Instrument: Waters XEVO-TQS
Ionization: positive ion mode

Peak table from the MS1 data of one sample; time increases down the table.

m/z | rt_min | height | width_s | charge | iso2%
237.996 | 5.73 | 6.3e6 | 24 | - | -
235.563 | 5.76 | 1.7e7 | 86 | - | -
293.384 | 5.76 | 1.4e7 | 41 | - | -
235.371 | 5.76 | 9.5e6 | 88 | - | -
293.640 | 5.76 | 8.3e6 | 39 | - | -
311.056 | 5.76 | 7.0e6 | 12 | - | -
217.313 | 5.76 | 6.5e6 | 24 | - | -
234.474 | 5.76 | 6.4e6 | 75 | - | -
311.120 | 5.76 | 5.8e6 | 10 | - | -
100.188 | 5.79 | 1.0e7 | 80 | - | -
177.996 | 5.79 | 9.5e6 | 102 | - | -
271.933 | 5.79 | 8.0e6 | 14 | - | -
178.508 | 5.79 | 6.5e6 | 31 | - | -
237.740 | 5.79 | 5.6e6 | 10 | - | -
309.071 | 5.83 | 2.5e7 | 8 | - | -
342.815 | 5.83 | 2.5e7 | 10 | - | -
309.007 | 5.83 | 2.4e7 | 8 | - | -
308.879 | 5.83 | 2.4e7 | 8 | - | -
309.199 | 5.83 | 2.3e7 | 8 | - | -
308.943 | 5.83 | 2.3e7 | 8 | - | -
309.391 | 5.83 | 2.3e7 | 8 | - | -
309.135 | 5.83 | 2.2e7 | 10 | - | -
309.455 | 5.83 | 2.0e7 | 8 | - | -
309.263 | 5.83 | 2.0e7 | 8 | - | -
308.815 | 5.83 | 1.9e7 | 8 | - | -
301.324 | 5.83 | 1.8e7 | 10 | - | -
309.327 | 5.83 | 1.8e7 | 8 | - | -
308.751 | 5.83 | 1.7e7 | 10 | - | -
309.519 | 5.83 | 1.7e7 | 8 | - | -
301.132 | 5.83 | 1.6e7 | 8 | - | -
301.003 | 5.83 | 1.5e7 | 8 | - | -
301.196 | 5.83 | 1.4e7 | 8 | - | -
308.687 | 5.83 | 1.4e7 | 12 | - | -
300.811 | 5.83 | 1.3e7 | 8 | - | -
344.351 | 5.83 | 1.3e7 | 29 | - | -
308.623 | 5.83 | 1.3e7 | 8 | - | -
344.095 | 5.83 | 1.1e7 | 10 | - | -
342.238 | 5.83 | 1.1e7 | 10 | - | -
344.031 | 5.83 | 1.0e7 | 12 | - | -
342.302 | 5.83 | 9.4e6 | 24 | - | -
342.110 | 5.83 | 8.4e6 | 8 | - | -
342.046 | 5.83 | 8.2e6 | 12 | - | -
342.495 | 5.83 | 7.9e6 | 8 | - | -
177.931 | 5.83 | 7.3e6 | 92 | - | -
170.951 | 5.83 | 6.5e6 | 29 | - | -
146.489 | 5.86 | 3.7e7 | 98 | - | -
329.113 | 5.86 | 1.9e7 | 8 | - | -
329.433 | 5.86 | 1.8e7 | 8 | - | -
328.984 | 5.86 | 1.8e7 | 8 | - | -
329.048 | 5.86 | 1.5e7 | 10 | - | -
328.856 | 5.86 | 1.4e7 | 10 | - | -
146.041 | 5.86 | 9.6e6 | 82 | - | -
328.728 | 5.86 | 8.5e6 | 12 | - | -
99.612 | 5.86 | 8.2e6 | 53 | - | -
74.123 | 5.86 | 7.9e6 | 82 | - | -
172.040 | 5.90 | 1.8e7 | 6 | - | -
329.177 | 5.90 | 1.8e7 | 10 | - | -
147.450 | 5.90 | 1.7e7 | 82 | - | -
172.232 | 5.90 | 1.6e7 | 6 | - | -
99.740 | 5.90 | 1.1e7 | 67 | - | -
171.720 | 5.90 | 9.5e6 | 18 | - | -
146.297 | 5.90 | 9.3e6 | 92 | - | -
171.656 | 5.90 | 8.6e6 | 16 | - | -
55.743 | 5.90 | 5.0e6 | 14 | - | -
145.465 | 5.93 | 3.1e7 | 67 | - | -
171.080 | 5.93 | 6.5e6 | 29 | - | -
122.923 | 5.93 | 5.5e6 | 16 | - | -
100.316 | 5.96 | 1.0e7 | 82 | - | -
147.514 | 5.96 | 1.0e7 | 53 | - | -
145.977 | 5.96 | 8.6e6 | 98 | - | -
138.420 | 5.96 | 5.6e6 | 16 | - | -
181.966 | 5.96 | 5.6e6 | 35 | - | -
144.376 | 6.00 | 2.6e7 | 67 | - | -
145.721 | 6.00 | 8.6e6 | 77 | - | -
216.993 | 6.00 | 8.3e6 | 22 | - | -
171.208 | 6.00 | 6.8e6 | 27 | - | -
182.286 | 6.00 | 6.7e6 | 29 | - | -
171.272 | 6.00 | 6.6e6 | 94 | - | -
171.144 | 6.00 | 6.5e6 | 31 | - | -
181.838 | 6.00 | 5.7e6 | 16 | - | -
216.929 | 6.00 | 5.7e6 | 22 | - | -
214.048 | 6.03 | 5.8e7 | 6 | - | -
147.386 | 6.03 | 3.1e7 | 84 | - | -
100.252 | 6.03 | 1.2e7 | 71 | - | -
99.932 | 6.03 | 1.2e7 | 77 | - | -
144.312 | 6.03 | 1.1e7 | 90 | - | -
145.593 | 6.03 | 1.0e7 | 59 | - | -
180.301 | 6.03 | 9.3e6 | 24 | - | -
146.105 | 6.03 | 9.2e6 | 84 | - | -
73.931 | 6.03 | 8.0e6 | 57 | - | -
182.158 | 6.03 | 6.9e6 | 29 | - | -
74.251 | 6.03 | 6.9e6 | 31 | - | -
144.248 | 6.03 | 6.8e6 | 31 | - | -
179.660 | 6.03 | 6.5e6 | 16 | - | -
217.377 | 6.03 | 6.3e6 | 20 | - | -
170.887 | 6.03 | 5.5e6 | 18 | - | -
145.529 | 6.07 | 1.8e7 | 63 | - | -
146.361 | 6.07 | 1.4e7 | 88 | - | -
100.380 | 6.07 | 9.2e6 | 65 | - | -
74.187 | 6.07 | 8.9e6 | 77 | - | -
